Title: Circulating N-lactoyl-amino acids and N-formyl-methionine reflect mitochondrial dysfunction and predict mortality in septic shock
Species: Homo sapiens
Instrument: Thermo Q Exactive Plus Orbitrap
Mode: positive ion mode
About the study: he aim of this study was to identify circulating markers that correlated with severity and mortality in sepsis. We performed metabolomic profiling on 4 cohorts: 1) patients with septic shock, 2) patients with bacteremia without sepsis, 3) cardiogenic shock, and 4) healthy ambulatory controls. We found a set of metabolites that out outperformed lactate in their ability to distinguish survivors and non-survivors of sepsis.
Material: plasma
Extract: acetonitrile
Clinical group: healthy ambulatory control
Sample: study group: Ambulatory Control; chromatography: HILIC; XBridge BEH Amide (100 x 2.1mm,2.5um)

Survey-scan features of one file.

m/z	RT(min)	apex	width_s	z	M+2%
383.331	3.67	4.1e4	8	-	-
364.552	3.67	3.9e4	12	-	-
194.070	3.67	3.8e4	19	-	-
267.979	3.67	3.8e4	9	-	-
630.420	3.67	3.7e4	6	-	-
365.550	3.67	3.4e4	7	-	-
271.226	3.67	3.3e4	16	-	-
302.123	3.69	5.3e5	6	1	25
395.047	3.69	4.2e5	19	-	-
552.059	3.69	3.6e5	12	-	-
503.050	3.69	3.5e5	12	-	-
554.056	3.69	2.8e5	11	1	47
207.113	3.69	2.5e5	10	1	-
344.041	3.69	2.3e5	19	-	-
127.050	3.69	1.6e5	15	-	-
550.062	3.69	1.6e5	19	-	-
658.066	3.69	1.5e5	12	-	-
605.061	3.69	1.4e5	15	-	-
192.065	3.69	1.4e5	5	-	-
607.058	3.69	1.4e5	12	1	78
662.060	3.69	1.3e5	14	-	-
452.044	3.69	1.2e5	12	-	-
205.064	3.69	1.1e5	7	-	-
603.064	3.69	9.8e4	12	1	-
235.108	3.69	9.5e4	10	-	-
126.022	3.69	9.0e4	7	-	-
341.044	3.69	8.1e4	22	-	-
337.050	3.69	6.8e4	17	-	-
113.107	3.69	5.7e4	7	-	-
167.107	3.69	5.7e4	8	-	-
234.040	3.69	5.5e4	22	-	-
319.128	3.69	4.7e4	5	-	-
168.032	3.69	4.2e4	7	-	-
145.032	3.69	4.1e4	14	-	-
315.134	3.69	4.0e4	8	-	-
71.037	3.69	4.0e4	22	-	-
173.071	3.69	3.8e4	9	-	-
79.894	3.69	3.3e4	11	-	-
109.065	3.69	3.3e4	7	-	-
611.053	3.69	3.2e4	12	-	-
170.117	3.71	9.0e5	6	1	-
313.085	3.71	8.7e5	5	1	-
100.051	3.71	5.7e5	10	-	-
74.096	3.71	5.1e5	11	1	-
151.039	3.71	4.4e5	5	-	-
272.185	3.71	2.9e5	8	1	-
203.048	3.71	2.2e5	4	-	-
114.055	3.71	2.2e5	15	-	-
142.123	3.71	2.2e5	7	-	-
226.071	3.71	1.9e5	5	-	-
137.071	3.71	1.9e5	40	-	-
239.091	3.71	1.9e5	6	-	-
204.087	3.71	1.8e5	8	-	-
138.055	3.71	1.4e5	11	-	-
246.124	3.71	1.4e5	8	-	-
182.081	3.71	1.2e5	20	-	-
500.285	3.71	1.0e5	5	-	-
160.097	3.71	1.0e5	6	-	-
124.112	3.71	9.9e4	5	-	-
172.097	3.71	9.7e4	9	-	-
168.065	3.71	9.7e4	7	-	-
81.034	3.71	9.2e4	15	-	-
217.107	3.71	8.9e4	8	-	-
153.091	3.71	8.4e4	7	-	-
224.091	3.71	8.3e4	5	-	-
98.060	3.71	7.7e4	35	-	-
297.154	3.71	7.4e4	5	-	-
146.081	3.71	6.8e4	7	-	-
107.086	3.71	6.7e4	6	-	-
194.066	3.71	6.1e4	5	-	-
158.081	3.71	6.1e4	26	-	-
190.107	3.71	5.9e4	19	-	-
127.075	3.71	5.6e4	11	-	-
294.135	3.71	5.1e4	5	-	-
126.055	3.71	5.1e4	28	-	-
206.067	3.71	4.9e4	24	-	-
108.081	3.71	4.7e4	11	-	-
81.070	3.71	4.7e4	6	-	-
156.102	3.71	4.5e4	15	-	-
164.092	3.71	4.3e4	24	-	-
596.250	3.71	4.1e4	7	-	-
109.101	3.71	3.8e4	32	-	-
171.101	3.71	3.7e4	7	-	-
173.081	3.71	3.6e4	8	-	-
185.117	3.71	3.5e4	7	-	-
188.128	3.73	2.6e5	5	-	-
182.048	3.73	2.5e5	6	-	-
153.041	3.73	2.4e5	10	-	-
170.970	3.73	1.6e5	6	-	-
255.098	3.73	1.1e5	5	-	-
123.055	3.73	1.1e5	27	-	-
194.081	3.73	8.1e4	22	-	-
212.092	3.73	6.5e4	29	-	-
135.080	3.73	5.8e4	19	-	-
125.096	3.73	5.8e4	6	-	-
155.070	3.73	4.9e4	36	-	-
113.060	3.73	4.2e4	16	-	-
222.097	3.73	4.1e4	5	-	-
160.060	3.73	3.7e4	13	-	-
200.092	3.73	3.4e4	36	-	-
186.076	3.75	1.5e5	10	-	-
125.090	3.75	7.8e4	42	-	-
190.050	3.75	7.6e4	6	-	-
286.076	3.75	7.2e4	16	-	-
146.980	3.75	6.5e4	26	-	-
238.107	3.75	5.0e4	7	-	-
190.144	3.75	4.3e4	16	-	-
230.102	3.77	5.3e5	24	1	-
271.092	3.77	3.9e5	7	-	-
466.316	3.77	1.7e5	6	-	-
175.071	3.77	1.4e5	9	-	-
361.165	3.77	1.3e5	9	-	-
150.112	3.77	1.3e5	6	-	-
258.170	3.77	1.1e5	20	-	-
393.223	3.77	9.8e4	11	-	-
344.139	3.77	8.0e4	7	-	-
448.305	3.77	8.0e4	5	-	-
185.081	3.77	7.9e4	6	-	-
285.123	3.77	7.8e4	20	-	-
430.295	3.77	7.8e4	5	-	-
229.155	3.77	5.9e4	5	-	-
479.230	3.77	4.1e4	9	-	-
184.060	3.80	7.9e5	6	-	-
254.220	3.80	3.0e5	9	-	-
125.023	3.80	2.6e5	6	-	-
166.050	3.80	2.5e5	6	-	-
85.028	3.80	2.3e5	10	-	-
633.255	3.80	2.1e5	7	1	-
201.087	3.80	1.5e5	6	-	-
256.224	3.80	1.2e5	9	-	-
290.104	3.80	8.3e4	7	-	-
187.096	3.80	6.4e4	9	-	-
210.076	3.80	5.0e4	6	-	-
179.093	3.80	4.2e4	26	-	-
448.196	3.80	4.2e4	5	-	-
137.060	3.80	3.7e4	26	-	-
364.196	3.80	3.6e4	6	-	-
269.059	3.80	3.4e4	5	-	-
282.044	3.82	9.3e4	7	-	-
262.960	3.82	5.4e4	6	-	-
100.112	3.84	8.2e5	10	1	-
310.201	3.84	6.5e5	7	1	-
100.022	3.84	3.6e5	8	-	-
299.139	3.84	3.4e5	14	1	-
274.118	3.84	3.2e5	6	-	-
180.102	3.84	2.1e5	9	-	-
231.134	3.84	1.4e5	6	-	-
229.118	3.84	6.8e4	8	-	-
277.208	3.84	6.7e4	6	-	-
364.142	3.84	6.0e4	10	-	-
82.053	3.84	5.4e4	72	-	-
180.087	3.84	5.2e4	16	-	-
239.106	3.84	5.0e4	17	-	-
255.144	3.84	4.5e4	7	-	-
522.355	3.84	4.2e4	13	-	-
274.201	3.84	4.1e4	6	-	-
346.131	3.84	4.1e4	11	-	-
149.071	3.84	3.3e4	18	-	-
251.128	3.84	3.3e4	13	-	-
209.153	3.84	3.2e4	12	-	-
598.265	3.84	3.2e4	11	-	-
98.071	3.86	3.5e5	38	-	-
118.065	3.86	3.3e5	5	-	-
244.065	3.86	3.3e5	9	-	-
206.118	3.86	2.8e5	9	1	-
301.118	3.86	2.2e5	19	-	-
337.142	3.86	2.0e5	15	-	-
81.045	3.86	1.9e5	77	-	-
144.044	3.86	1.8e5	5	-	-
360.069	3.86	1.7e5	6	-	-
269.138	3.86	1.5e5	5	-	-
355.113	3.86	1.1e5	5	-	-
203.081	3.86	1.1e5	13	-	-
302.196	3.86	9.9e4	9	-	-
338.087	3.86	9.0e4	5	-	-
408.179	3.86	7.6e4	15	-	-
243.069	3.86	7.4e4	9	-	-
256.821	3.86	7.0e4	15	-	-
530.332	3.86	6.5e4	5	-	-
188.092	3.86	6.3e4	20	-	-
271.075	3.86	6.1e4	5	-	-
140.903	3.86	5.4e4	13	-	-
123.079	3.86	5.3e4	24	-	-
315.080	3.86	5.2e4	11	-	-
312.155	3.86	5.1e4	13	-	-
374.108	3.86	4.4e4	6	-	-
322.106	3.86	4.3e4	5	-	-
250.988	3.86	4.0e4	14	-	-
314.779	3.86	3.9e4	13	-	-
253.109	3.86	3.6e4	6	-	-
226.107	3.86	3.6e4	35	-	-
316.086	3.86	3.6e4	6	-	-
154.061	3.86	3.5e4	36	-	-
257.226	3.88	4.2e5	5	1	-
144.066	3.88	3.6e5	8	-	-
298.114	3.88	2.2e5	8	-	-
125.071	3.88	1.6e5	26	-	-
166.072	3.88	1.6e5	8	-	-
251.075	3.88	1.3e5	9	-	-
269.088	3.88	1.3e5	8	-	-
249.021	3.88	1.2e5	6	-	-
89.035	3.88	1.0e5	16	-	-
134.060	3.88	9.0e4	8	-	-
196.865	3.88	8.9e4	14	-	-
135.117	3.88	8.4e4	8	-	-
163.039	3.88	8.0e4	5	-	-
204.044	3.88	7.3e4	6	-	-
153.127	3.88	7.2e4	8	-	-
95.086	3.88	6.2e4	26	-	-
535.287	3.88	5.9e4	6	-	-
142.061	3.88	5.5e4	14	-	-
347.170	3.88	5.1e4	8	-	-
263.139	3.88	5.1e4	8	-	-
222.076	3.88	5.0e4	9	-	-
217.097	3.88	4.9e4	5	-	-
209.117	3.88	4.6e4	10	-	-
227.039	3.88	4.6e4	8	-	-
179.037	3.88	4.5e4	6	-	-
139.025	3.88	3.8e4	9	-	-
163.053	3.88	3.6e4	14	-	-
544.311	3.88	3.6e4	5	-	-
80.948	3.90	7.6e5	16	-	-
162.076	3.90	7.0e5	6	1	-
170.045	3.90	5.6e5	5	-	-
173.128	3.90	4.9e5	9	1	-
422.108	3.90	2.9e5	5	1	-
170.081	3.90	2.9e5	6	-	-
207.138	3.90	2.5e5	6	-	-
220.129	3.90	1.9e5	6	-	-
229.049	3.90	1.3e5	5	-	-
245.096	3.90	1.2e5	6	1	-
405.081	3.90	1.0e5	5	-	-
198.862	3.90	9.2e4	14	-	-
401.180	3.90	9.1e4	5	-	-
270.170	3.90	8.6e4	6	-	-
152.034	3.90	7.1e4	5	-	-
235.133	3.90	7.0e4	6	-	-
165.066	3.90	4.3e4	9	-	-
291.068	3.90	3.5e4	8	-	-
129.102	3.90	3.5e4	36	-	-
162.058	3.92	5.1e5	6	1	-
145.032	3.92	3.6e5	6	1	-
263.103	3.92	2.9e5	6	-	-
82.945	3.92	2.8e5	16	-	-
171.063	3.92	2.4e5	8	-	-
128.933	3.92	2.2e5	19	-	-
155.045	3.92	1.5e5	6	-	-
237.087	3.92	1.3e5	5	-	-
172.072	3.92	1.3e5	8	-	-
134.027	3.92	1.2e5	6	-	-
85.040	3.92	9.3e4	66	-	-
427.063	3.92	8.0e4	5	-	-
318.118	3.92	7.8e4	5	-	-
186.112	3.92	7.4e4	8	-	-
189.087	3.92	7.1e4	9	-	-
234.876	3.92	6.5e4	20	-	-
112.896	3.92	5.9e4	15	-	-
223.108	3.92	5.9e4	5	-	-
345.002	3.92	5.8e4	13	-	-
186.891	3.92	5.8e4	11	-	-
88.022	3.92	5.8e4	10	-	-
253.142	3.92	5.1e4	6	-	-
270.134	3.92	4.1e4	13	-	-
194.054	3.92	4.0e4	6	-	-
153.055	3.92	3.9e4	5	-	-
274.165	3.92	3.8e4	5	-	-
720.019	3.92	3.5e4	11	-	-
341.008	3.92	3.4e4	11	-	-
258.818	3.92	3.4e4	14	-	-
125.060	3.92	3.3e4	15	-	-
96.922	3.94	2.1e5	15	-	-
287.100	3.94	2.0e5	16	1	-
281.113	3.94	1.5e5	5	-	-
224.128	3.94	9.1e4	8	-	-
323.074	3.94	7.6e4	5	-	-
343.005	3.94	7.3e4	14	-	-
130.930	3.94	7.0e4	16	-	-
246.847	3.94	6.3e4	11	-	-
363.237	3.94	5.9e4	6	-	-
285.084	3.94	5.2e4	9	-	-
313.100	3.94	4.9e4	6	-	-
291.119	3.94	4.4e4	6	-	-
718.022	3.94	3.6e4	13	-	-
206.081	3.94	3.5e4	5	-	-
188.888	3.94	3.4e4	13	-	-
347.961	3.94	3.3e4	8	-	-
158.027	3.96	1.8e5	6	-	-
275.106	3.96	1.2e5	6	-	-
183.069	3.96	1.0e5	10	-	-
385.219	3.96	9.9e4	6	-	-
224.074	3.96	9.0e4	8	-	-
98.919	3.96	7.5e4	16	-	-
138.906	3.96	7.4e4	14	-	-
217.082	3.96	6.7e4	6	-	-
244.850	3.96	6.5e4	11	-	-
297.088	3.96	4.7e4	5	-	-
238.071	3.96	4.2e4	6	-	-
214.138	3.96	3.9e4	8	-	-
174.998	3.96	3.8e4	10	-	-
300.180	3.96	3.8e4	11	-	-
196.097	3.96	3.4e4	6	-	-
323.196	3.96	3.3e4	10	-	-
197.056	3.99	3.0e5	5	-	-
409.116	3.99	6.4e4	8	-	-
195.088	3.99	6.0e4	10	-	-
176.037	3.99	5.7e4	8	-	-
236.873	3.99	4.9e4	14	-	-
239.064	3.99	4.2e4	6	-	-
181.097	3.99	4.0e4	8	-	-
216.077	3.99	3.6e4	5	-	-
205.051	3.99	3.5e4	6	-	-
326.196	3.99	3.3e4	6	-	-
160.133	4.01	7.3e5	8	1	-
146.060	4.01	2.6e5	4	-	-
104.992	4.01	1.5e5	15	-	-
136.048	4.01	9.8e4	8	-	-
244.154	4.03	4.5e5	9	-	-
307.019	4.03	1.5e5	5	-	-
73.076	4.03	1.1e5	12	-	-
265.035	4.05	2.0e5	6	-	-
185.165	4.05	9.5e4	5	-	-
380.256	4.05	5.4e4	29	-	-
333.022	4.05	5.3e4	6	-	-
130.065	4.07	7.0e5	8	1	-
206.095	4.07	5.2e5	6	-	-
157.076	4.07	4.9e5	6	-	-
175.086	4.07	3.8e5	6	-	-
138.055	4.07	3.7e5	7	-	-
475.132	4.07	3.2e5	8	1	-
431.168	4.07	3.1e5	6	-	-
117.057	4.07	2.7e5	6	-	-
143.073	4.07	2.5e5	6	-	-
218.092	4.07	2.5e5	8	-	-
160.076	4.07	2.2e5	8	-	-
189.068	4.07	2.2e5	7	-	-
338.149	4.07	2.2e5	6	-	-
219.076	4.07	2.1e5	7	-	-
355.004	4.07	2.1e5	7	-	-
221.092	4.07	1.8e5	8	-	-
158.084	4.07	1.7e5	6	-	-
142.065	4.07	1.5e5	6	-	-
701.203	4.07	1.5e5	5	1	-
176.128	4.07	1.3e5	12	-	-
173.071	4.07	1.3e5	5	-	-
201.065	4.07	1.2e5	5	-	-
679.221	4.07	1.2e5	5	-	-
360.132	4.07	1.1e5	5	-	-
305.186	4.07	8.3e4	9	-	-
581.075	4.07	8.3e4	6	-	-
199.180	4.07	7.9e4	16	-	-
190.097	4.07	7.8e4	12	-	-
533.090	4.07	6.6e4	6	-	-
520.338	4.07	5.4e4	12	-	-
112.087	4.07	4.5e4	39	-	-
378.240	4.07	4.1e4	7	-	-
111.092	4.07	3.9e4	59	-	-
80.049	4.09	4.4e5	35	-	-
170.060	4.09	3.6e5	7	-	-
220.108	4.09	2.6e5	34	-	-
77.038	4.09	2.1e5	6	-	-
115.054	4.09	1.6e5	7	-	-
74.024	4.09	1.4e5	8	-	-
166.072	4.09	1.2e5	12	-	-
307.144	4.09	1.1e5	6	-	-
262.960	4.09	9.7e4	5	-	-
783.571	4.09	6.8e4	16	-	-
317.160	4.09	4.6e4	7	-	-
147.113	4.09	4.5e4	9	-	-
205.105	4.11	3.3e5	6	-	-
200.055	4.11	3.1e5	6	-	-
188.078	4.11	2.8e5	6	-	-
758.569	4.11	2.6e5	16	1	-
158.117	4.11	2.1e5	13	-	-
365.134	4.11	1.4e5	5	-	-
308.172	4.11	1.3e5	6	-	-
188.049	4.11	1.2e5	7	-	-
119.073	4.11	1.0e5	7	-	-
222.037	4.11	9.7e4	5	-	-
188.176	4.11	9.5e4	39	-	-
228.076	4.11	9.4e4	5	-	-
145.076	4.11	9.3e4	11	-	-
528.316	4.11	8.8e4	5	-	-
784.581	4.11	8.6e4	15	-	-
611.342	4.11	8.4e4	5	-	-
331.040	4.11	8.3e4	5	-	-
200.140	4.11	8.2e4	11	-	-
288.107	4.11	8.1e4	6	-	-
583.254	4.11	7.6e4	12	-	-
151.086	4.11	7.3e4	7	-	-
285.123	4.11	7.2e4	18	-	-
314.149	4.11	6.8e4	13	-	-
182.044	4.11	6.6e4	7	-	-
155.082	4.11	6.6e4	6	-	-
92.057	4.11	6.2e4	8	-	-
431.182	4.11	6.0e4	5	-	-
312.155	4.11	6.0e4	12	-	-
807.569	4.11	6.0e4	14	-	-
244.050	4.11	6.0e4	6	-	-
417.165	4.11	5.5e4	11	-	-
453.151	4.11	5.1e4	5	-	-
